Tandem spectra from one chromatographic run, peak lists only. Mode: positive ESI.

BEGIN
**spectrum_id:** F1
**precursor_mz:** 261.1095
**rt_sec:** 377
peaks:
  114.091;50
  164.930;49
  243.119;100
END

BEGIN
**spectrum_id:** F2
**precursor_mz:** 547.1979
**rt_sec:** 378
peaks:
  231.050;5
  233.080;10
  234.073;7
  261.004;6
  267.124;3
  301.934;10
  336.973;5
  337.047;9
  337.111;100
  338.111;23
  365.126;4
  428.088;7
  511.183;7
  512.099;5
END

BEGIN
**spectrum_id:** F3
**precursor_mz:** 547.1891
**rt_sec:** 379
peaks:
  151.979;12
  230.005;12
  233.039;13
  233.077;32
  234.077;17
  256.958;17
  301.147;12
  321.939;12
  331.221;18
  332.232;14
  334.214;15
  337.038;14
  337.100;100
  338.112;35
  339.222;14
  444.984;12
  526.087;12
  534.495;13
END

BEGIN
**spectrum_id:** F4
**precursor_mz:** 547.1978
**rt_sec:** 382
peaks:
  149.964;9
  231.050;12
  233.080;21
  241.182;9
  248.869;6
  261.111;8
  317.213;12
  337.073;25
  337.107;100
  338.103;35
  339.116;5
  365.130;6
  366.147;8
  435.062;5
  458.903;5
  524.256;5
  527.132;10
  537.878;7
END

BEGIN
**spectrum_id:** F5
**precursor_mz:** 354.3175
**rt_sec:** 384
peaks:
  87.030;25
  117.060;12
  117.082;14
  129.058;13
  131.089;29
  214.989;11
  261.871;12
  295.220;14
  308.884;12
  311.031;8
  313.276;35
  315.147;15
  331.272;47
  331.305;95
  332.318;16
  333.300;17
  349.304;25
  354.320;100
END

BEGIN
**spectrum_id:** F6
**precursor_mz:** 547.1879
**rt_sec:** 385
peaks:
  143.091;13
  227.000;8
  232.864;3
  232.994;3
  233.081;20
  241.004;7
  241.136;5
  301.214;8
  319.907;8
  336.988;9
  337.028;10
  337.105;100
  338.110;14
  357.247;3
  365.150;5
  391.012;9
  429.008;6
  447.247;8
END

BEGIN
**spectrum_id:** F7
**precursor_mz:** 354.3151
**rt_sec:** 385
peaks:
  80.956;30
  96.021;35
  117.070;34
  146.105;29
  163.073;28
  233.111;28
  283.266;21
  293.025;26
  295.289;28
  303.171;24
  313.066;24
  313.274;30
  313.321;29
  314.285;26
  331.299;94
  332.291;88
  349.319;39
  354.320;100
END

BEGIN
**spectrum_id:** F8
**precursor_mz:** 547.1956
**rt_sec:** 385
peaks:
  187.135;12
  215.027;14
  229.922;10
  233.056;7
  233.082;7
  265.041;12
  295.054;7
  303.041;9
  337.003;12
  337.104;100
  338.089;14
  339.070;13
  355.192;11
  357.232;12
  396.207;9
  399.990;8
  410.024;10
  526.983;11
END

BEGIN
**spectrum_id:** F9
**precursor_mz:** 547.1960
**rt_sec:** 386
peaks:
  115.958;9
  133.946;9
  133.975;8
  205.040;11
  233.066;20
  236.935;5
  328.188;6
  337.070;17
  337.104;100
  338.093;14
  338.132;11
  339.117;7
  342.928;9
  365.121;7
  399.103;7
  491.013;8
  506.024;7
  545.341;7
END

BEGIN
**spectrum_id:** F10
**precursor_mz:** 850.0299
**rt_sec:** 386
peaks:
  227.145;5
  227.916;5
  245.112;6
  245.932;9
  297.058;5
  299.925;7
  337.104;5
  391.935;5
  429.943;4
  463.007;6
  521.964;5
  563.953;5
  675.903;6
  675.966;15
  807.807;5
  807.868;9
  808.003;100
  808.977;20
END

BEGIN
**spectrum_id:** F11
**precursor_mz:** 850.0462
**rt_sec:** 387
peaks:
  235.981;7
  245.933;6
  247.924;12
  315.933;5
  319.935;7
  349.198;5
  359.944;6
  409.952;5
  543.989;6
  563.978;5
  583.955;5
  675.978;12
  807.869;9
  807.991;100
  808.863;9
  809.016;17
  809.995;6
  850.039;51
END

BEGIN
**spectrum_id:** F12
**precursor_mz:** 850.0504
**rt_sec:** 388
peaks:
  175.979;6
  257.926;6
  344.914;6
  347.931;6
  357.837;7
  397.279;7
  400.966;5
  451.964;5
  543.966;14
  675.911;6
  675.979;12
  694.016;6
  807.837;8
  808.003;100
  808.904;6
  808.999;6
  810.015;9
  850.060;42
END

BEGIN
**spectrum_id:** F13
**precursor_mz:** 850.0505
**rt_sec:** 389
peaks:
  239.132;7
  245.880;6
  248.896;5
  319.938;6
  328.967;8
  339.937;12
  389.093;7
  403.185;6
  543.981;8
  563.964;6
  583.971;10
  675.947;6
  807.993;100
  808.962;10
  808.996;8
  809.030;15
  809.996;6
  827.074;6
END

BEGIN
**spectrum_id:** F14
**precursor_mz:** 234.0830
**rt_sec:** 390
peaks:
  105.036;36
  137.095;36
  187.152;34
  218.964;23
  234.086;100
END

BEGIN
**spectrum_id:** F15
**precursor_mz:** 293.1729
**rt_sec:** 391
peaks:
  99.039;2
  105.036;7
  179.151;3
  255.209;2
  270.995;5
  276.208;5
  277.213;3
  286.067;3
  293.171;100
END

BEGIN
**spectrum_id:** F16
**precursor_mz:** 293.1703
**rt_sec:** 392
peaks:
  163.113;6
  185.924;8
  251.018;7
  291.202;6
  293.173;100
END

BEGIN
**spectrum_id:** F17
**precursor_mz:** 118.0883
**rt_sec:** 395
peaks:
  113.970;100
END

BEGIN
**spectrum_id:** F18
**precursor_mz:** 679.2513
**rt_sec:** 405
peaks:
  279.155;2
  336.927;1
  337.105;48
  338.033;3
  338.107;12
  339.105;2
  362.432;1
  365.051;2
  365.138;100
  366.041;1
  366.081;2
  366.141;20
  366.203;1
  367.135;2
  377.311;2
  571.949;1
  597.915;2
  663.654;1
END

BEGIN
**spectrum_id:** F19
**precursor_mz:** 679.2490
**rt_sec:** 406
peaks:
  243.106;1
  244.058;1
  245.116;1
  320.060;2
  337.099;40
  338.051;2
  338.069;2
  338.106;9
  339.111;2
  365.014;3
  365.137;100
  366.137;13
  367.139;4
  368.817;1
  379.080;1
  421.932;1
  639.280;1
  640.336;1
END

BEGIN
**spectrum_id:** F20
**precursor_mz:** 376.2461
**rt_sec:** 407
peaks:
  80.943;55
  105.034;77
  185.128;100
  263.034;69
  264.106;69
  268.048;59
  319.207;29
  335.114;40
  338.300;16
  357.108;40
  365.206;87
END

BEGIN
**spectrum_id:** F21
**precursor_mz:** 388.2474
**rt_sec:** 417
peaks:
  81.002;15
  176.128;3
  194.115;28
  195.091;9
  216.090;23
  276.113;16
  285.063;2
  312.983;4
  318.179;14
  328.171;10
  346.174;7
  388.243;100
END

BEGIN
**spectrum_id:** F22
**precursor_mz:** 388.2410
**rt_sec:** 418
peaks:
  147.076;24
  194.123;18
  216.098;20
  276.081;12
  298.143;15
  339.054;5
  366.244;12
  388.243;100
END

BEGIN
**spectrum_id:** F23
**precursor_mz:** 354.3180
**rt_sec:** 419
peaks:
  99.060;20
  117.076;43
  141.162;18
  229.041;16
  285.160;16
  304.185;17
  312.133;12
  313.280;24
  314.274;12
  314.316;13
  331.235;13
  331.263;18
  331.298;100
  332.311;12
  333.218;12
  349.299;19
  350.269;6
  352.241;22
END

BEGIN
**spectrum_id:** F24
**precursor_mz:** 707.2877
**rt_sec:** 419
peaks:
  184.060;5
  243.103;7
  337.105;20
  337.998;5
  338.117;3
  365.136;100
  366.025;5
  366.128;48
  384.717;4
  394.946;5
  408.055;4
  409.075;8
  410.006;5
  443.195;4
  458.125;4
  581.980;5
  609.469;4
  622.013;4
END

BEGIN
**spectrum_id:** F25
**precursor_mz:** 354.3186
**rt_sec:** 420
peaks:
  99.065;17
  111.122;13
  115.053;16
  142.167;13
  165.068;14
  181.199;16
  253.224;10
  289.266;17
  313.297;33
  314.289;23
  315.290;14
  331.301;100
  332.304;23
  332.878;12
  333.307;11
  349.300;12
  352.257;9
  354.316;68
END

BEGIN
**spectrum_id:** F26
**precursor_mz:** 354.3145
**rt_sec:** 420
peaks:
  147.084;9
  165.093;10
  167.015;11
  182.039;13
  245.235;9
  255.009;9
  273.081;15
  295.132;10
  295.269;17
  313.290;24
  314.299;14
  331.232;18
  331.300;100
  332.314;8
  335.275;10
  339.224;11
  349.317;27
  354.311;55
END

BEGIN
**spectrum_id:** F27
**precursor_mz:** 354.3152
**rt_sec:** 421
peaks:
  85.091;11
  95.022;12
  97.045;21
  121.066;17
  131.091;14
  147.086;11
  289.132;19
  311.256;12
  313.275;19
  314.301;13
  331.244;14
  331.295;100
  332.217;16
  332.308;19
  346.348;14
  352.129;17
  352.254;11
  354.318;80
END

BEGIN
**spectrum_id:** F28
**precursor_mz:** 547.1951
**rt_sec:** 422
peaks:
  115.966;8
  194.975;11
  233.084;33
  289.038;9
  307.119;10
  336.294;7
  337.045;8
  337.100;100
  338.111;35
  341.933;10
  354.192;8
  365.000;9
  399.223;9
  487.288;8
  505.018;7
  509.249;7
  521.998;12
  531.029;10
END

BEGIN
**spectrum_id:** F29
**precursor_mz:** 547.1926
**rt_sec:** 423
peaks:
  182.991;9
  233.071;11
  246.928;10
  321.220;13
  336.997;9
  337.108;100
  338.079;5
  338.110;27
  340.223;9
  380.923;14
  401.218;10
  431.251;9
  487.262;3
  487.306;11
  501.094;5
  507.348;7
END

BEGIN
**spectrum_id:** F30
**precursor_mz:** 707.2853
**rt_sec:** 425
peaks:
  163.078;6
  207.168;4
  261.147;3
  267.727;3
  309.012;5
  337.104;15
  343.725;5
  365.030;6
  365.078;17
  365.136;100
  366.106;4
  366.138;20
  367.180;3
  397.069;4
  409.023;4
  409.052;4
  413.273;3
  649.231;6
END

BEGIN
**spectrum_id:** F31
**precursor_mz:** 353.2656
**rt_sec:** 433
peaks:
  97.045;7
  113.080;6
  117.074;13
  131.079;6
  135.088;9
  149.081;13
  163.081;7
  184.079;8
  244.936;9
  296.245;8
  300.026;6
  313.279;7
  314.343;6
  331.305;21
  332.288;8
  349.310;14
  351.210;6
  353.261;100
END

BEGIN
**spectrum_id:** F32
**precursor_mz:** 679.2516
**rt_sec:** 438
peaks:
  188.966;2
  203.066;1
  337.103;53
  338.059;3
  338.102;13
  339.115;1
  364.980;1
  365.133;100
  366.136;25
  367.029;1
  367.137;3
  480.938;2
  621.400;1
END

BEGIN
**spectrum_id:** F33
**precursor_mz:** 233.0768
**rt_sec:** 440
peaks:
  147.073;7
  175.028;7
  233.074;100
END

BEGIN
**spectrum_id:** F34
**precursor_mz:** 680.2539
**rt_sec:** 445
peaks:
  123.052;2
  219.168;2
  225.094;2
  323.183;2
  326.954;2
  335.157;2
  337.102;74
  338.020;1
  338.111;7
  339.112;2
  365.017;4
  365.057;3
  365.137;100
  366.140;29
  367.145;3
  597.956;4
  639.312;2
  671.164;2
END

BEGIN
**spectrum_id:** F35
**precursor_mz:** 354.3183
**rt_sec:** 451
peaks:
  97.048;7
  97.100;7
  103.056;8
  113.064;8
  117.069;15
  129.055;8
  245.231;7
  285.016;8
  295.286;10
  310.308;9
  313.293;38
  329.162;8
  331.196;10
  331.300;83
  332.266;21
  332.306;15
  349.316;13
  354.318;100
END

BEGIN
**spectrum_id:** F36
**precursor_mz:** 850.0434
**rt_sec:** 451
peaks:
  175.994;13
  256.963;9
  267.992;12
  299.925;13
  319.913;9
  341.882;10
  360.932;8
  431.939;10
  451.931;10
  471.938;15
  543.939;10
  583.983;10
  807.853;8
  807.960;44
  808.015;100
  808.973;9
  809.000;9
  850.040;45
END

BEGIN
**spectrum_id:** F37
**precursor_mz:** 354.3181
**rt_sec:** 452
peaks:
  95.017;13
  100.064;7
  107.056;6
  117.024;6
  117.060;5
  131.089;12
  138.080;5
  147.087;7
  167.111;6
  191.146;5
  313.281;22
  331.233;10
  331.304;100
  332.301;21
  333.317;12
  334.333;6
  349.312;6
  354.317;74
END

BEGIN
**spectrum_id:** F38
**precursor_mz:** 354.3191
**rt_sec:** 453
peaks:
  97.085;5
  107.056;5
  117.065;7
  118.076;6
  131.091;13
  185.125;5
  213.097;5
  235.055;5
  289.250;5
  313.292;13
  314.316;5
  331.230;12
  331.302;72
  332.275;6
  332.309;15
  333.309;5
  350.333;7
  354.318;100
END

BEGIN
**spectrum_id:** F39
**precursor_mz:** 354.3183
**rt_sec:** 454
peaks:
  95.015;9
  99.063;7
  101.044;12
  107.055;9
  113.086;7
  117.074;7
  145.101;11
  147.089;7
  177.135;7
  251.257;7
  285.333;7
  313.259;11
  313.294;28
  331.250;14
  331.305;100
  332.304;19
  349.307;15
  354.320;99
END

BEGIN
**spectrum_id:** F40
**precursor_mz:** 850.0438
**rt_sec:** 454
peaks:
  319.937;9
  337.096;13
  372.088;10
  381.934;10
  411.960;9
  463.305;12
  506.333;9
  563.965;16
  564.953;10
  675.988;15
  676.976;10
  807.849;11
  808.011;100
  808.793;9
  808.938;11
  808.980;17
  846.971;9
  847.518;12
END

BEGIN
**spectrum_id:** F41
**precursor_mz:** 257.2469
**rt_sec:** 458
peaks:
  83.042;9
  87.037;14
  97.094;9
  101.059;12
  103.075;13
  111.076;3
  111.121;4
  145.126;10
  159.127;8
  169.087;8
  173.124;13
  205.185;6
  217.998;8
  237.187;9
  239.199;7
  239.244;8
  257.244;100
END

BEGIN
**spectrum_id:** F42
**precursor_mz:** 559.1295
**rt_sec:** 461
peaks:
  123.943;9
  210.989;7
  284.997;13
  299.057;9
  333.218;9
  338.115;4
  355.053;4
  373.076;5
  375.084;6
  428.151;9
  434.285;6
  448.078;3
  474.255;8
  543.137;7
  559.128;100
END

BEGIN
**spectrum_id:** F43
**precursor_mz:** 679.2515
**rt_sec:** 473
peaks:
  243.097;1
  336.992;1
  337.047;5
  337.104;40
  338.064;2
  338.110;10
  365.009;1
  365.136;100
  366.040;2
  366.072;2
  366.141;16
  367.147;2
END

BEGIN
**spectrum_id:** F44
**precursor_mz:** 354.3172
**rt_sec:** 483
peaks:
  93.039;6
  95.014;8
  121.071;6
  125.132;8
  132.087;9
  145.108;8
  167.194;6
  226.220;7
  294.263;7
  295.292;7
  313.293;16
  331.302;100
  332.273;10
  332.313;28
  333.313;12
  349.311;13
  350.310;9
  354.313;83
END

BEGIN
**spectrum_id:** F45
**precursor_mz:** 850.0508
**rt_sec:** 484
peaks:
  246.915;10
  319.930;13
  338.100;10
  367.111;16
  381.305;14
  389.971;11
  431.950;18
  451.947;13
  583.974;14
  585.965;12
  675.987;13
  693.993;10
  807.862;12
  807.947;37
  808.000;100
  808.963;20
  809.011;26
  850.060;36
END

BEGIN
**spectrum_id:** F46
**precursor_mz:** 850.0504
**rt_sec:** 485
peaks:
  165.932;8
  190.017;7
  227.863;7
  317.947;11
  328.971;6
  337.103;20
  338.100;7
  343.195;7
  345.996;7
  437.185;7
  439.998;7
  563.990;8
  675.991;8
  782.243;7
  808.002;100
  809.010;18
  809.998;6
  850.041;36
END

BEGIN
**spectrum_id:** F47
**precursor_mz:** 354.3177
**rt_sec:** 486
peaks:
  97.052;11
  109.069;8
  113.032;7
  135.064;7
  148.086;10
  229.195;7
  295.109;10
  295.283;11
  313.264;8
  313.295;14
  331.296;83
  332.210;7
  332.273;8
  332.303;24
  333.170;9
  333.312;11
  349.313;14
  354.322;100
END

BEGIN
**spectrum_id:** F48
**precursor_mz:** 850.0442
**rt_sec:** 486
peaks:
  167.939;7
  172.063;12
  237.950;9
  246.920;8
  365.109;7
  431.922;11
  451.951;13
  500.998;7
  563.955;15
  592.196;10
  675.969;13
  676.010;15
  807.910;19
  807.993;100
  808.895;8
  809.037;9
  810.986;8
  850.051;24
END

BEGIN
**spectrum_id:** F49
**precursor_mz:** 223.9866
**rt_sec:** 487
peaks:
  137.958;20
  155.050;6
  156.966;16
  175.013;17
  179.986;15
  181.930;29
  200.975;100
  201.976;28
END

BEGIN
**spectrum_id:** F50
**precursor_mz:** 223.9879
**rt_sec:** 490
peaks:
  82.951;12
  121.104;16
  141.935;16
  153.951;11
  155.922;14
  171.963;9
  172.975;8
  174.982;11
  184.955;3
  187.959;10
  198.983;8
  200.911;8
  200.971;100
  201.950;5
  201.971;11
  223.992;12
END

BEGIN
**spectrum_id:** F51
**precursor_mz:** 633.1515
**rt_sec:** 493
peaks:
  175.106;8
  175.801;5
  188.091;6
  224.064;10
  227.057;5
  245.065;5
  251.045;7
  254.961;8
  305.848;6
  337.093;13
  338.083;6
  372.097;11
  374.104;9
  413.251;7
  457.019;6
  556.112;6
  568.048;6
  633.153;100
END

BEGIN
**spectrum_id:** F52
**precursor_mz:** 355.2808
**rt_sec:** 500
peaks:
  75.024;15
  131.087;12
  139.150;13
  226.933;16
  285.014;11
  287.308;8
  313.280;17
  315.998;9
  319.191;3
  331.300;100
  332.264;31
  332.306;9
  333.297;16
  333.329;10
  349.328;7
  353.264;10
  353.673;4
END

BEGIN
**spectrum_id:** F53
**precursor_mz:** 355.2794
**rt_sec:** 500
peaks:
  137.100;10
  218.089;9
  235.231;11
  247.226;9
  281.242;16
  283.275;8
  285.036;15
  308.876;3
  312.273;11
  313.278;12
  329.919;10
  331.256;24
  331.283;14
  331.314;21
  332.911;7
  333.315;9
  355.285;100
END

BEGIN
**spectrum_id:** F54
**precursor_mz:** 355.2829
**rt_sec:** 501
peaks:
  115.040;12
  218.923;17
  226.989;15
  314.025;7
  318.247;11
  331.272;3
  331.307;14
  332.228;8
  333.381;4
  353.059;6
  353.141;8
  353.236;18
  355.281;100
END

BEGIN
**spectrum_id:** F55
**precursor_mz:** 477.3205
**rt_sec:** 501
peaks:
  132.069;7
  153.054;16
  171.037;7
  171.066;10
  218.107;8
  255.128;6
  330.923;8
  337.058;14
  337.088;31
  338.087;12
  340.417;4
  343.145;5
  365.160;12
  365.192;11
  366.171;7
  417.252;12
  419.975;3
  477.314;100
END

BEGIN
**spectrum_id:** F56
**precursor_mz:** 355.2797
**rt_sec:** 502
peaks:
  235.047;12
  308.903;9
  312.304;8
  316.948;12
  325.283;8
  331.220;4
  331.304;10
  333.017;7
  349.917;9
  353.364;9
  355.282;100
END

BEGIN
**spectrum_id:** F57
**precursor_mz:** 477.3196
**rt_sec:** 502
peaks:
  318.962;20
  337.084;6
  337.117;24
  338.069;17
  343.216;9
  459.361;14
  475.345;22
  475.405;13
  477.318;100
END

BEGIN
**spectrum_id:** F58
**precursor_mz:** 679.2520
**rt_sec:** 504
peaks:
  117.091;1
  289.058;1
  306.934;1
  336.013;1
  337.004;2
  337.103;56
  337.676;1
  338.106;17
  339.098;1
  343.137;1
  365.039;3
  365.135;100
  366.071;2
  366.136;23
  367.147;3
  373.940;1
END

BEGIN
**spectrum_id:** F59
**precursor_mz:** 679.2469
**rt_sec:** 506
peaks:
  163.075;2
  164.083;2
  209.189;2
  226.059;1
  243.072;1
  337.105;42
  338.053;1
  338.109;10
  338.303;2
  338.344;5
  339.082;2
  362.972;2
  365.065;5
  365.135;100
  366.060;2
  366.138;16
  367.152;3
  677.045;1
END

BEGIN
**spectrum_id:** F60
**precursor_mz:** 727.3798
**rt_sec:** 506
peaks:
  197.118;6
  294.976;7
  301.092;4
  334.811;4
  336.976;6
  337.043;18
  337.105;100
  338.084;13
  338.101;13
  339.087;5
  341.199;5
  365.086;5
  365.115;7
  389.256;5
  414.240;5
  418.981;8
  426.805;4
  724.541;4
END

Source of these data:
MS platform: maXis
Study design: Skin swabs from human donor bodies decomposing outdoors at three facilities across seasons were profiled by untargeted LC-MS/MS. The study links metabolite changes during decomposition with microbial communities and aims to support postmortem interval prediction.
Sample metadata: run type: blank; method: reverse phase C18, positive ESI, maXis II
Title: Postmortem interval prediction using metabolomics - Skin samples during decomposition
